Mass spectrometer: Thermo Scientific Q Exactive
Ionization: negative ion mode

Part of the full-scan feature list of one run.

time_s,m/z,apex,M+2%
568,123.989,8.7e4,-
568,180.926,8.1e4,-
568,246.898,5.2e4,-
568,310.935,4.9e4,-
568,299.006,4.9e4,-
568,206.950,4.0e4,-
568,182.989,3.9e4,-
568,244.906,3.8e4,-
568,286.891,3.7e4,-
568,334.897,3.7e4,-
568,322.968,3.5e4,-
569,188.939,1.6e5,-
569,270.943,1.2e5,-
569,136.892,9.6e4,-
569,294.904,6.1e4,-
569,222.937,5.1e4,-
571,156.965,4.4e4,-
571,352.946,3.9e4,-
572,219.077,9.6e4,-
572,213.015,4.9e4,-
572,328.985,4.6e4,-
573,109.041,9.9e4,-
573,175.984,9.1e4,-
573,94.005,8.3e4,-
573,165.041,6.5e4,-
573,160.935,3.8e4,-
575,131.037,4.5e4,-
575,194.046,3.6e4,-
575,227.005,3.5e4,-
576,112.052,3.1e5,-
576,268.122,1.6e5,-
576,246.028,1.4e5,-
576,120.016,1.2e5,-
576,417.322,1.2e5,-
576,323.157,1.1e5,-
576,190.043,9.9e4,-
576,235.072,9.4e4,-
576,92.928,6.8e4,-
576,250.112,6.7e4,-
576,248.024,5.8e4,-
576,103.004,5.2e4,-
576,248.057,5.1e4,-
576,126.056,4.9e4,-
576,97.029,4.8e4,-
576,137.027,4.8e4,-
576,294.011,4.7e4,-
576,358.047,4.6e4,-
576,307.047,4.3e4,-
576,267.233,4.2e4,-
576,202.987,3.8e4,-
578,377.123,4.2e5,38
578,214.070,2.6e5,-
578,252.083,2.4e5,-
578,272.099,1.8e5,-
578,276.044,1.6e5,-
578,228.064,1.5e5,-
578,318.055,1.1e5,-
578,265.148,1.1e5,-
578,389.128,8.6e4,-
578,365.167,8.4e4,-
578,317.140,8.3e4,-
578,282.252,8.3e4,-
578,136.863,8.1e4,-
578,342.016,7.8e4,-
578,359.150,7.7e4,-
578,158.127,7.6e4,-
578,250.145,6.9e4,-
578,174.056,6.1e4,-
578,336.149,6.0e4,-
578,310.042,5.4e4,-
578,145.070,5.4e4,-
578,115.921,5.3e4,-
578,399.143,4.9e4,-
578,198.075,4.5e4,-
578,141.056,4.4e4,-
578,121.072,4.2e4,-
579,188.046,2.2e5,-
579,317.102,1.4e5,-
579,169.087,1.2e5,-
579,294.094,1.2e5,-
579,128.072,1.1e5,-
579,448.197,9.7e4,-
579,151.061,7.8e4,-
579,118.970,7.5e4,-
579,299.138,7.2e4,-
579,136.040,6.4e4,-
579,190.051,4.2e4,-
580,131.138,4.1e5,-
580,328.069,7.6e4,-
580,199.134,5.6e4,-
580,319.097,5.0e4,-
580,126.031,4.4e4,-
580,270.082,4.1e4,-
580,459.126,4.0e4,-
580,343.173,3.8e4,-
580,129.727,3.7e4,-
580,227.079,3.6e4,-
582,246.066,2.3e5,-
582,204.055,1.6e5,-
582,136.863,9.8e4,-
